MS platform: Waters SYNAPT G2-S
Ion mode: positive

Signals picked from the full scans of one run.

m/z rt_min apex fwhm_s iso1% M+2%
246.8621 0.40 2.6e3 4 - -
591.2010 0.40 2.6e3 8 - -
866.2001 0.40 2.5e3 8 - -
149.0471 0.40 2.5e3 8 - -
391.0180 0.40 2.5e3 5 - -
183.0918 0.40 2.5e3 6 - -
205.1221 0.40 2.4e3 8 - -
292.2017 0.40 2.4e3 8 - -
549.0311 0.40 2.4e3 9 - -
487.0405 0.40 2.3e3 5 - -
331.1874 0.40 2.3e3 9 - -
520.0930 0.40 2.3e3 6 - -
368.1410 0.40 2.2e3 4 - -
116.9721 0.40 2.2e3 9 - -
411.9685 0.40 2.2e3 7 - -
412.0589 0.40 2.1e3 10 - -
359.1014 0.40 2.1e3 8 - -
390.6888 0.40 2.1e3 7 83 -
411.5367 0.40 2.0e3 9 87 -
411.7633 0.40 2.0e3 12 - -
398.2342 0.40 1.8e3 5 - -
194.0961 0.40 1.8e3 8 - -
181.0761 0.40 1.8e3 5 - -
400.1342 0.40 1.8e3 7 - -
254.0678 0.40 1.8e3 4 - -
462.2531 0.40 1.7e3 9 - -
609.0864 0.40 1.7e3 5 - -
457.1251 0.40 1.7e3 6 - -
187.0355 0.40 1.7e3 4 - -
254.1175 0.40 1.7e3 10 - -
134.0597 0.40 1.7e3 8 - -
277.0948 0.40 1.6e3 10 - -
477.0497 0.40 1.6e3 7 - -
124.0392 0.40 1.6e3 6 - -
167.0729 0.40 1.6e3 5 - -
185.0707 0.40 1.6e3 7 - -
399.0286 0.40 1.6e3 6 - -
209.0708 0.40 1.6e3 9 - -
509.0305 0.40 1.6e3 9 - -
390.9291 0.40 1.6e3 6 - -
276.0628 0.40 1.6e3 8 - -
130.9582 0.40 1.6e3 9 - -
477.1244 0.40 1.5e3 13 - -
157.0759 0.40 1.5e3 5 - -
463.1707 0.40 1.5e3 13 - -
212.1069 0.40 1.5e3 5 - -
333.1485 0.40 1.5e3 14 - -
411.6143 0.40 1.4e3 9 - -
861.2419 0.40 1.4e3 4 - -
496.0708 0.40 1.4e3 4 - -
151.9376 0.40 1.4e3 9 - -
155.9747 0.40 1.4e3 10 - -
405.1797 0.40 1.3e3 7 - -
602.1937 0.40 1.3e3 4 - -
118.0650 0.40 1.3e3 6 - -
355.1652 0.40 1.3e3 8 - -
137.9641 0.40 1.2e3 15 - -
337.1154 0.40 1.2e3 6 - -
222.0910 0.40 1.2e3 5 - -
288.2893 0.40 1.2e3 5 - -
163.1115 0.40 1.2e3 11 - -
164.0706 0.40 1.1e3 4 - -
191.1431 0.40 1.1e3 9 - -
139.9240 0.40 1.1e3 13 - -
389.9346 0.41 1.4e4 7 17 -
437.1931 0.41 1.3e4 13 29 9
369.1209 0.41 1.2e4 13 27 -
783.2994 0.41 7.0e3 8 40 -
389.5120 0.41 4.5e3 7 - -
320.0766 0.41 4.5e3 9 - -
389.7501 0.41 4.5e3 6 - -
389.7644 0.41 4.4e3 11 - -
615.3382 0.41 3.6e3 9 - -
389.7925 0.41 3.6e3 7 - -
389.8193 0.41 3.3e3 9 - -
423.2063 0.41 3.3e3 8 - -
389.7864 0.41 3.2e3 9 - -
479.2411 0.41 3.0e3 6 69 -
338.3417 0.41 3.0e3 8 - -
411.6940 0.41 2.8e3 5 87 -
149.0595 0.41 2.6e3 9 - -
389.5428 0.41 2.5e3 13 - -
411.9912 0.41 2.4e3 7 - -
411.8581 0.41 2.4e3 5 - -
489.0358 0.41 2.4e3 4 - -
203.1064 0.41 2.3e3 8 - -
445.1885 0.41 2.1e3 9 - -
457.1517 0.41 2.0e3 9 - -
411.4940 0.41 1.9e3 6 97 -
295.1926 0.41 1.9e3 9 - -
539.0025 0.41 1.9e3 6 - -
445.1411 0.41 1.9e3 7 - -
477.1829 0.41 1.9e3 8 - -
388.2802 0.41 1.7e3 10 - -
169.0759 0.41 1.7e3 8 - -
411.7782 0.41 1.5e3 5 - -
377.1658 0.41 1.5e3 7 - -
449.1503 0.41 1.5e3 8 - -
306.1094 0.41 1.5e3 10 - -
411.7204 0.41 1.4e3 7 - -
757.2643 0.41 1.3e3 9 - -
249.1839 0.41 1.3e3 9 - -
631.0688 0.41 1.3e3 8 - -
412.0381 0.41 1.2e3 14 - -
553.0234 0.41 1.2e3 9 - -
132.9560 0.41 1.1e3 9 - -
411.6638 0.41 1.0e3 10 - -
469.0902 0.43 1.6e4 13 27 34
389.1805 0.43 1.5e4 10 27 -
553.3905 0.43 6.9e3 9 29 -
401.1441 0.43 6.0e3 9 - -
389.8745 0.43 5.2e3 9 84 -
547.1840 0.43 4.7e3 12 39 -
389.6477 0.43 4.4e3 8 89 -
389.6698 0.43 4.1e3 10 - -
389.8096 0.43 3.8e3 9 - -
389.9064 0.43 3.7e3 9 - -
697.2422 0.43 3.5e3 9 41 -
284.1272 0.43 3.2e3 13 - -
389.6351 0.43 2.8e3 9 - -
323.2255 0.43 2.8e3 9 - -
531.0802 0.43 2.8e3 12 - -
411.9335 0.43 2.4e3 10 - -
389.7301 0.43 2.2e3 4 76 -
411.8972 0.43 2.2e3 9 - -
329.2426 0.43 2.0e3 12 - -
481.2112 0.43 1.9e3 6 - -
442.1705 0.43 1.8e3 8 - -
411.9159 0.43 1.8e3 13 - -
475.1279 0.43 1.8e3 15 - -
281.0925 0.43 1.5e3 9 - -
411.6042 0.43 1.5e3 8 - -
473.1337 0.43 1.5e3 10 - -
411.3153 0.43 1.2e3 9 - -
605.3095 0.45 3.5e3 9 42 45
689.2170 0.45 2.8e3 16 57 -
531.4076 0.45 2.4e3 15 - -
615.0769 0.45 2.4e3 13 - -
412.0049 0.45 1.9e3 12 - -
411.6432 0.45 1.7e3 10 - -
427.1056 0.47 1.2e5 17 22 9
685.4357 0.47 9.9e3 9 43 13
663.4539 0.47 5.7e3 12 48 -
453.1682 0.47 2.0e3 15 - -
443.0992 0.47 1.3e3 16 - -
1073.5798 0.47 1.2e3 5 - -
806.5079 0.47 1.0e3 7 - -
385.1734 0.48 4.3e3 16 - -
701.4096 0.48 1.5e3 10 - -
521.4208 0.48 1.5e3 10 - -
534.3874 0.48 8.4e2 7 - -
577.3896 0.48 7.5e2 8 - -
515.4128 0.52 5.4e4 13 34 10
329.2144 0.52 4.3e3 16 20 -
647.4586 0.52 2.7e3 21 - -
599.3658 0.52 2.4e3 12 36 -
541.3967 0.52 1.9e3 10 - -
570.3691 0.52 1.0e3 19 - -
822.4801 0.52 6.7e2 7 - -
538.3280 0.52 6.1e2 14 - -
537.3948 0.54 6.8e5 15 30 8
143.0162 0.54 1.5e3 12 - -
595.3521 0.54 1.0e3 13 - -
538.5514 0.54 8.0e2 8 - -
538.1472 0.54 7.4e2 3 - -
575.3927 0.54 7.4e2 10 - -
538.4908 0.54 6.7e2 7 - -
537.8352 0.54 6.0e2 7 - -
577.3359 0.54 5.8e2 9 - -
594.4172 0.54 4.0e2 9 - -
230.8898 0.54 3.6e2 21 - -
553.3691 0.55 4.9e4 16 32 16
538.3496 0.55 1.2e3 6 - -
551.4109 0.55 1.2e3 13 - -
538.4402 0.55 6.2e2 8 - -
597.3518 0.55 4.9e2 9 - -
387.1724 0.55 4.3e2 5 - -
550.6275 0.55 4.1e2 22 - -
569.3655 0.57 2.7e3 26 - -
538.5056 0.57 7.9e2 9 - -
535.3784 0.57 7.1e2 9 - -
352.2102 0.57 4.5e2 14 - -
537.7248 0.57 4.3e2 5 - -
307.0977 0.57 3.6e2 4 - -
565.4259 0.59 8.6e2 12 - -
538.5983 0.59 6.0e2 11 - -
537.7755 0.59 5.1e2 9 - -
633.3407 0.59 4.6e2 9 - -
123.0918 0.59 2.8e2 10 - -
648.4619 0.60 1.5e3 18 - -
560.4709 0.60 8.3e2 12 - -
537.9441 0.62 4.7e2 9 - -
595.3821 0.62 2.8e2 13 - -
159.0091 0.64 5.6e2 10 - -
301.2124 0.64 2.9e2 8 - -
176.9805 0.64 2.9e2 17 - -
538.4736 0.67 3.5e2 14 - -
389.9263 0.67 2.4e2 12 - -
701.4030 0.69 5.9e2 13 - -
165.1134 0.69 3.2e2 12 - -
354.1289 0.71 1.0e3 28 - -
140.9600 0.71 2.8e2 8 - -
139.9821 0.71 2.7e2 8 - -
349.1482 0.72 4.0e2 9 - -
174.0454 0.72 3.5e2 6 - -
182.9605 0.72 3.2e2 11 - -
132.0036 0.72 3.2e2 6 - -
97.9691 0.72 2.8e2 10 - -
203.1425 0.72 2.2e2 10 - -
339.2496 0.74 3.0e2 15 - -
151.0122 0.74 2.5e2 7 - -
163.1107 0.74 2.3e2 15 - -
389.1096 0.74 2.2e2 7 - -
571.3644 0.76 4.5e2 8 - -
279.1565 0.76 4.0e2 18 - -
186.1122 0.76 2.4e2 9 - -
355.0683 0.78 3.7e2 15 - -
360.2437 0.78 3.2e2 6 - -
120.0555 0.78 3.2e2 16 - -
286.9746 0.78 2.9e2 14 - -
140.0817 0.78 2.5e2 17 - -
422.2360 0.78 2.3e2 8 - -
292.0727 0.78 2.2e2 9 - -
239.0893 0.79 3.3e2 9 - -
290.8666 0.79 3.0e2 10 - -
224.9563 0.79 2.8e2 8 - -
150.0146 0.83 2.8e2 15 - -
317.1301 0.83 2.3e2 7 - -
158.0401 0.85 2.8e2 11 - -
315.0915 0.86 2.5e2 9 - -
143.9969 0.90 2.3e2 8 - -
